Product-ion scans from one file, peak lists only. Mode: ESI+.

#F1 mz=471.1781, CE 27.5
major (above 10% of base peak): 219.067, 471.176. minor (below 10%): 52.070, 80.954, 178.935, 184.894.

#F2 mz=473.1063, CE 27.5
major (above 10% of base peak): 156.042, 473.106. minor (below 10%): 70.066, 90.085, 94.930, 112.896, 157.046, 158.040, 206.207, 305.142.

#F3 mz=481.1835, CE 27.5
major (above 10% of base peak): 481.183. minor (below 10%): 135.044, 151.075, 379.151, 421.163.

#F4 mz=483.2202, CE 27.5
major (above 10% of base peak): 483.220. minor (below 10%): 321.166.

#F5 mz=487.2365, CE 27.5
major (above 10% of base peak): 56.966, 171.033, 263.095, 281.106, 299.116, 487.237. minor (below 10%): 153.022, 185.048, 199.064, 304.122.

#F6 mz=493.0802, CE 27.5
major (above 10% of base peak): 56.966, 98.976, 116.986, 134.997, 457.082, 493.081. minor (below 10%): 135.044, 140.002, 167.071, 478.057.

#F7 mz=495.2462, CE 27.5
major (above 10% of base peak): 62.983, 124.938, 156.964, 463.220, 495.246. minor (below 10%): 70.066, 89.060, 133.086, 212.990, 283.174.

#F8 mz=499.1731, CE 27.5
major (above 10% of base peak): 67.055, 81.071, 134.081, 145.029, 177.055, 387.083, 499.174. minor (below 10%): 91.055, 285.167, 467.163.

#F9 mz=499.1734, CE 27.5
major (above 10% of base peak): 57.991, 96.906, 145.029, 151.076, 177.055, 211.257, 439.167, 456.252, 467.166, 499.171.

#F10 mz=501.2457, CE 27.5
major (above 10% of base peak): 501.246. minor (below 10%): 131.073, 200.142, 359.147, 389.227, 408.948, 416.279, 466.332, 484.342, 486.219.

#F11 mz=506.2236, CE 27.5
major (above 10% of base peak): 85.029, 97.029, 119.086, 159.117, 163.112, 175.112, 177.127, 205.122, 223.133, 506.228.

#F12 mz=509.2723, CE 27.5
major (above 10% of base peak): 509.272. minor (below 10%): 72.081, 120.081, 151.076.

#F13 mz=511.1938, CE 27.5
major (above 10% of base peak): 511.194. minor (below 10%): 67.055, 84.082, 107.050, 151.075, 167.070, 210.846, 215.107, 451.175.

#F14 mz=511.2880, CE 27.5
major (above 10% of base peak): 511.287. minor (below 10%): 89.036, 185.042, 201.117, 270.093, 453.207.

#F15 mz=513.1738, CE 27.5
major (above 10% of base peak): 192.039, 305.081, 333.076, 343.115, 381.097, 482.155, 483.163, 513.173. minor (below 10%): 69.034, 277.086.

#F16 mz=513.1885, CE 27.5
major (above 10% of base peak): 513.189. minor (below 10%): 156.961, 202.805, 400.035.

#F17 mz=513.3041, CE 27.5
major (above 10% of base peak): 513.302. minor (below 10%): 283.262, 431.147.

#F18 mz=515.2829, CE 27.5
major (above 10% of base peak): 515.283. minor (below 10%): 69.967, 70.066, 81.070, 119.086, 201.037, 203.053, 335.216, 337.235, 383.104.

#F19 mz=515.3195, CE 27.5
major (above 10% of base peak): 515.320. minor (below 10%): 122.061, 185.042, 222.148, 223.153, 497.347.

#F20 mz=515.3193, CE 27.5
major (above 10% of base peak): 515.319. minor (below 10%): 67.055, 81.070, 91.055, 93.070, 95.086, 119.086, 203.052, 258.205, 259.080.

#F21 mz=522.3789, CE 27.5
major (above 10% of base peak): 86.097, 125.000, 151.075, 181.086, 184.073, 385.201. minor (below 10%): 60.082, 166.062, 236.149, 522.377.

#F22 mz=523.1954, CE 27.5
major (above 10% of base peak): 56.966, 98.976, 116.986, 151.075, 158.996, 275.131, 437.185, 479.198, 523.194. minor (below 10%): 303.012.

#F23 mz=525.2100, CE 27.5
major (above 10% of base peak): 98.976, 481.215, 525.211. minor (below 10%): 56.966, 158.997, 219.018, 305.026, 421.189, 439.202, 465.147.

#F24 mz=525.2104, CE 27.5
major (above 10% of base peak): 305.026, 481.217, 525.210. minor (below 10%): 98.976, 112.991, 131.002, 277.147, 303.011, 319.158, 439.201.

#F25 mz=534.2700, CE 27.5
major (above 10% of base peak): 113.001, 135.044, 181.086, 347.259, 348.261, 366.271, 369.169, 380.417, 422.296, 440.308.

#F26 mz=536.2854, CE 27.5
major (above 10% of base peak): 151.075, 166.063, 181.086, 182.089, 203.106, 247.133, 370.178, 385.201, 416.215. minor (below 10%): 148.052.

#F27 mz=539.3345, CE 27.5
major (above 10% of base peak): 539.334. minor (below 10%): 98.232.

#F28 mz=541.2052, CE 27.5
major (above 10% of base peak): 335.153, 497.213, 523.194, 541.205. minor (below 10%): 56.966, 98.976, 135.044, 223.101, 241.111, 453.154.

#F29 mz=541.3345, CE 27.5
major (above 10% of base peak): 541.335. minor (below 10%): 69.992.

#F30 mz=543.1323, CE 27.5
major (above 10% of base peak): 543.132. minor (below 10%): 94.930, 112.896, 114.893, 188.897, 195.207, 363.067, 381.079, 387.298, 394.980.

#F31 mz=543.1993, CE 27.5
major (above 10% of base peak): 543.199. minor (below 10%): 188.936, 338.327, 466.914.

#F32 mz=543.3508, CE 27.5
major (above 10% of base peak): 543.351. minor (below 10%): 55.055, 67.055, 79.055, 81.071, 91.055, 93.071, 105.070, 233.154, 275.199.

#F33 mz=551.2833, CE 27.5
major (above 10% of base peak): 551.283. minor (below 10%): 69.703, 186.221, 389.231.

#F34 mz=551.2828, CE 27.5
major (above 10% of base peak): 551.282. minor (below 10%): 389.230.

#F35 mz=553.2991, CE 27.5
major (above 10% of base peak): 553.298. minor (below 10%): 391.247, 535.287.

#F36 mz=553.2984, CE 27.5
major (above 10% of base peak): 553.298. minor (below 10%): 391.245.

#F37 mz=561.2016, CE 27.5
major (above 10% of base peak): 98.976, 116.986, 151.075, 181.086, 265.038, 283.049, 471.129, 501.179, 561.200. minor (below 10%): 486.157.

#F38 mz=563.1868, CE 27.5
major (above 10% of base peak): 481.183. minor (below 10%): 67.055, 74.061, 74.097, 104.071, 104.993, 135.044, 151.075, 263.310, 482.186.

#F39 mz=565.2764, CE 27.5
major (above 10% of base peak): 118.087. minor (below 10%): 58.066, 59.074.

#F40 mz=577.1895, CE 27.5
major (above 10% of base peak): 577.189. minor (below 10%): 70.066, 415.135.

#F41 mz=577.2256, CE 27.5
major (above 10% of base peak): 577.227. minor (below 10%): 70.066, 85.029, 86.097, 95.086, 273.096, 295.062, 325.072, 439.105, 541.132.

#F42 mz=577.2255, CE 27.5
major (above 10% of base peak): 577.226. minor (below 10%): 70.066, 86.097, 159.042, 189.053, 190.060, 199.076, 399.141, 414.165, 415.172.

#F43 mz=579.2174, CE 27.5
major (above 10% of base peak): 74.097, 497.214. minor (below 10%): 74.061, 75.101, 151.076, 437.195, 498.217.

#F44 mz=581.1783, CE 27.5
major (above 10% of base peak): 581.178. minor (below 10%): 69.045, 355.153.

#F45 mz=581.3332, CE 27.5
major (above 10% of base peak): 72.082, 114.128. minor (below 10%): 57.058, 58.066, 115.131, 581.333.

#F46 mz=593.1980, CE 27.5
major (above 10% of base peak): 511.194. minor (below 10%): 87.045, 104.071, 104.993, 135.044, 181.086, 451.173, 512.197.

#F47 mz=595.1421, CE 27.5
major (above 10% of base peak): 433.089, 595.142. minor (below 10%): 432.082.

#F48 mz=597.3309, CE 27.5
major (above 10% of base peak): 56.966, 269.106, 287.117, 333.173, 351.184, 369.195, 387.205, 410.221, 597.331. minor (below 10%): 213.080.

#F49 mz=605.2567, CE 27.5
major (above 10% of base peak): 605.256. minor (below 10%): 151.076, 273.094.

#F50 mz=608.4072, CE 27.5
major (above 10% of base peak): 608.406. minor (below 10%): 67.055, 119.074, 129.917, 146.118, 246.167, 257.009, 317.208, 392.470, 503.339.

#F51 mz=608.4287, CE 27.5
major (above 10% of base peak): 549.272, 608.425. minor (below 10%): 432.181, 446.198, 461.222, 476.245, 495.344, 531.240, 534.251, 550.278.

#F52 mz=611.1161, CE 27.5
major (above 10% of base peak): 611.116. minor (below 10%): 58.025, 67.055, 91.058, 103.023, 256.813, 257.907, 355.070, 449.063, 593.284.

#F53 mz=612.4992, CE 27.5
major (above 10% of base peak): 86.097, 146.118. minor (below 10%): 67.055, 79.055, 81.071, 91.055, 93.071, 95.086, 105.070, 131.086.

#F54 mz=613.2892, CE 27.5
major (above 10% of base peak): 56.966, 98.976, 112.991, 116.986, 131.002, 158.997, 177.007, 293.054, 317.179, 553.269.

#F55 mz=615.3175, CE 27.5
major (above 10% of base peak): 72.081, 114.128. minor (below 10%): 57.058, 58.066, 115.131, 615.317.

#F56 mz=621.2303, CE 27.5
major (above 10% of base peak): 621.230. minor (below 10%): 54.909, 212.164, 215.107, 275.127, 613.216.

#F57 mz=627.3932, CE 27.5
major (above 10% of base peak): 56.965, 333.173, 351.184, 369.195, 374.200, 627.393. minor (below 10%): 189.080, 237.080, 352.187, 567.260.

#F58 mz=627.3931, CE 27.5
major (above 10% of base peak): 315.162, 333.173, 351.184, 356.190. minor (below 10%): 56.964, 56.967, 110.974, 128.984, 146.996, 374.200.

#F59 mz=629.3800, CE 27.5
major (above 10% of base peak): 337.175. minor (below 10%): 315.192, 338.178.

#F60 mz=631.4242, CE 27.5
major (above 10% of base peak): 56.965, 317.178, 335.189, 353.200, 358.205. minor (below 10%): 128.986, 249.146, 336.192, 376.215, 595.402.

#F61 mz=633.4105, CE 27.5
major (above 10% of base peak): 339.190. minor (below 10%): 317.208, 340.193.

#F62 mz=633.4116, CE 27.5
major (above 10% of base peak): 339.191. minor (below 10%): 62.983, 103.985, 145.023, 269.113, 317.210, 321.180, 340.194, 597.376, 615.383.

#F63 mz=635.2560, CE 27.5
major (above 10% of base peak): 136.931, 154.942, 172.952, 190.963, 210.968, 228.978, 337.205, 455.187, 473.198, 635.256.

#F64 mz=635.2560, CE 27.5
major (above 10% of base peak): 136.931, 154.942, 172.952, 190.963, 210.968, 228.978, 337.205, 455.187, 473.198, 635.256.

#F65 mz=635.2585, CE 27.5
major (above 10% of base peak): 136.931, 154.942, 172.952, 190.963, 210.968, 228.979, 337.204, 455.187, 473.198, 635.257.

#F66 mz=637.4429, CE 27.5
major (above 10% of base peak): 62.983, 341.206. minor (below 10%): 323.196, 342.210, 382.230, 601.408, 619.413.

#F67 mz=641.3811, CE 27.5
major (above 10% of base peak): 641.382. minor (below 10%): 67.055, 79.055, 81.071, 91.055, 93.071, 105.070, 295.154, 338.007, 623.434.

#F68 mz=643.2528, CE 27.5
major (above 10% of base peak): 643.253. minor (below 10%): 67.055, 105.071.

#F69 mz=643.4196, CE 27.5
major (above 10% of base peak): 227.113, 245.123, 315.180, 333.198, 351.202. minor (below 10%): 77.009, 79.055, 334.195, 356.207, 374.216.

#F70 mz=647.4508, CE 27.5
major (above 10% of base peak): 335.219. minor (below 10%): 77.009, 201.097, 239.113, 251.112, 257.124, 269.123, 317.196, 336.223, 353.218.

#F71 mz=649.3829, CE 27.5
major (above 10% of base peak): 355.165, 649.375. minor (below 10%): 56.965, 95.086, 121.101, 317.209, 333.176, 351.185, 356.168, 373.166.

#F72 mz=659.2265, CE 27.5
major (above 10% of base peak): 82.025, 89.061, 91.099, 272.826, 659.231.

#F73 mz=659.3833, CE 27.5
major (above 10% of base peak): 56.966, 255.091, 331.158, 349.169, 367.179, 390.195. minor (below 10%): 199.064, 217.075, 273.101, 372.185.

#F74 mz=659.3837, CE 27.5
major (above 10% of base peak): 56.966, 255.090, 267.090, 269.106, 285.101, 287.117, 331.157, 349.168, 367.179, 659.383.

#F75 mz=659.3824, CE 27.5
major (above 10% of base peak): 56.966, 241.111, 259.122, 331.158, 349.168, 367.179, 390.195, 659.382. minor (below 10%): 269.106, 298.108.

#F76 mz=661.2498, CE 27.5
major (above 10% of base peak): 414.169, 428.183, 443.208, 487.199, 526.216, 530.253, 557.240, 558.243, 574.243, 661.248.

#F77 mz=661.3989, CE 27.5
major (above 10% of base peak): 56.966, 241.111, 259.122, 269.106, 285.101, 349.169, 351.184, 367.179, 369.195, 661.399.

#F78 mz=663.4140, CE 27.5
major (above 10% of base peak): 56.965, 255.090, 267.090, 269.106, 285.101, 333.173, 351.184, 369.194, 392.210, 663.413.

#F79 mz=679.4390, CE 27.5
major (above 10% of base peak): 349.198, 353.229. minor (below 10%): 243.145, 269.123, 271.139, 335.208, 350.201, 351.208, 354.233, 371.226.

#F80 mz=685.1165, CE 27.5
major (above 10% of base peak): 305.027, 437.055, 641.127, 685.116. minor (below 10%): 98.976, 419.043, 447.040, 455.065, 479.065, 497.076.

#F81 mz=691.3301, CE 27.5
major (above 10% of base peak): 691.329. minor (below 10%): 67.055, 93.070, 98.976, 146.814, 260.845, 375.033, 376.393, 413.890, 511.130.

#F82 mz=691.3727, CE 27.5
major (above 10% of base peak): 56.966, 237.079, 255.090, 273.101, 347.153, 365.163, 383.174, 691.372. minor (below 10%): 295.122, 329.142.

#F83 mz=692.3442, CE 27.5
major (above 10% of base peak): 460.213, 503.266, 531.264, 546.286, 604.292, 605.338, 618.306, 633.330, 692.344. minor (below 10%): 634.337.

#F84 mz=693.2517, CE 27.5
major (above 10% of base peak): 189.052, 693.252. minor (below 10%): 129.032, 135.044, 167.071, 195.063, 271.093, 481.147, 496.173, 497.180.

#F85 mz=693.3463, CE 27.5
major (above 10% of base peak): 693.346. minor (below 10%): 69.785.

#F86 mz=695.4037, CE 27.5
major (above 10% of base peak): 56.966, 269.106, 349.168, 367.179, 385.190. minor (below 10%): 213.080, 231.090, 255.090, 287.116, 331.158.

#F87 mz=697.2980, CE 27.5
major (above 10% of base peak): 333.203. minor (below 10%): 315.184, 334.207, 351.200, 387.083.

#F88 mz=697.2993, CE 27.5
major (above 10% of base peak): 333.204. minor (below 10%): 79.055, 95.050, 145.029, 177.055, 275.201, 276.204, 334.207, 387.083, 625.316.

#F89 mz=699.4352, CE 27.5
major (above 10% of base peak): 56.965, 213.080, 231.090, 269.106, 287.116, 333.173, 351.184, 369.195, 387.205, 699.437.

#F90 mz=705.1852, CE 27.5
major (above 10% of base peak): 543.132, 705.184. minor (below 10%): 94.930, 112.896, 114.893, 208.973, 212.842, 214.841, 248.898, 544.131.

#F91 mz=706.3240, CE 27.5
major (above 10% of base peak): 560.265, 632.287, 647.310, 706.323. minor (below 10%): 446.200, 517.247, 545.242, 618.310, 619.317, 648.312.

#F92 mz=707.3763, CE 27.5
major (above 10% of base peak): 707.376. minor (below 10%): 67.055, 68.961, 85.016, 87.045, 184.074, 200.162, 343.393, 535.267, 537.237.

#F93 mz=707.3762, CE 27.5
major (above 10% of base peak): 707.376. minor (below 10%): 63.903, 82.881, 87.044, 121.079, 429.154, 489.164, 549.139, 582.219.

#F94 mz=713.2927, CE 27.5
major (above 10% of base peak): 335.219. minor (below 10%): 333.205, 334.207, 336.222, 401.063.

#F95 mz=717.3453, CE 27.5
major (above 10% of base peak): 717.345. minor (below 10%): 130.050, 400.155, 429.194, 488.206, 516.242, 517.246, 544.228, 545.239, 674.283.

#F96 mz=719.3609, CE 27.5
major (above 10% of base peak): 719.361. minor (below 10%): 69.562, 714.556.

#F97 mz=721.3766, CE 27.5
major (above 10% of base peak): 721.376. minor (below 10%): 56.085, 80.943, 91.055, 93.071, 108.909, 184.073, 458.520, 700.278.

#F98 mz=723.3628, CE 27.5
major (above 10% of base peak): 267.090, 285.101, 303.112, 495.227. minor (below 10%): 56.966, 239.096, 257.106, 308.118, 365.233, 496.229.

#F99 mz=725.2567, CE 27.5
major (above 10% of base peak): 725.257. minor (below 10%): 62.913, 70.099, 79.055, 91.055, 95.050, 107.086, 465.214, 501.225, 617.661.

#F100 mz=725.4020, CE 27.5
major (above 10% of base peak): 291.062, 303.062, 346.117, 347.125, 415.188. minor (below 10%): 278.055, 279.064, 304.067, 328.107, 416.191.

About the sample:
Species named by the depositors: Rostellularia procumbens
Mass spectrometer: Q Exactive
Data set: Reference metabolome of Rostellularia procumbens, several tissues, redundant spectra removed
